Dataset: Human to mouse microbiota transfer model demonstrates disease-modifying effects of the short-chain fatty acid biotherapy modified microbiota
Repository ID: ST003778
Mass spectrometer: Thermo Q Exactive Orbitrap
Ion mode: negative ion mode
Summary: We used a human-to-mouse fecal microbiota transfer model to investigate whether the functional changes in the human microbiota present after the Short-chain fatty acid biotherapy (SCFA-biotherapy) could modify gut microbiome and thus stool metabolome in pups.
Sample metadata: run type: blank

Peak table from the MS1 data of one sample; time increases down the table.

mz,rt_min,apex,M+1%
172.1059,4.38,5.2e4,-
372.8773,4.38,4.0e4,-
288.8857,4.38,4.0e4,-
303.1964,4.39,4.2e4,-
257.1544,4.39,3.8e4,-
540.8105,4.41,4.1e4,-
157.1098,4.42,4.3e4,-
194.0820,4.46,1.3e5,-
220.9361,4.46,5.5e4,-
145.0515,4.49,1.4e5,-
150.0671,4.49,8.2e4,-
208.0977,4.49,4.9e4,-
185.9632,4.49,4.4e4,-
166.0399,4.49,3.6e4,-
145.0870,4.50,5.4e4,-
177.0778,4.50,5.2e4,-
134.0723,4.50,4.1e4,-
162.0672,4.50,3.9e4,-
245.1391,4.52,5.1e4,-
718.7583,4.52,4.2e4,-
132.0566,4.53,1.7e5,-
136.0515,4.53,1.4e5,-
163.0620,4.53,1.2e5,-
92.0253,4.53,9.8e4,-
133.0518,4.53,8.6e4,-
186.0780,4.53,7.9e4,-
189.0776,4.53,5.3e4,-
175.0620,4.53,4.7e4,-
95.0250,4.53,4.3e4,-
160.0619,4.53,3.8e4,-
537.2868,4.55,6.6e4,-
320.8961,4.58,3.6e4,-
145.1233,4.60,8.5e4,-
243.1794,4.60,8.5e4,-
169.0869,4.60,7.5e4,-
536.2923,4.60,5.7e4,-
532.2572,4.60,4.4e4,-
222.1579,4.60,3.9e4,-
193.0505,4.61,6.7e4,-
268.2030,4.61,4.9e4,-
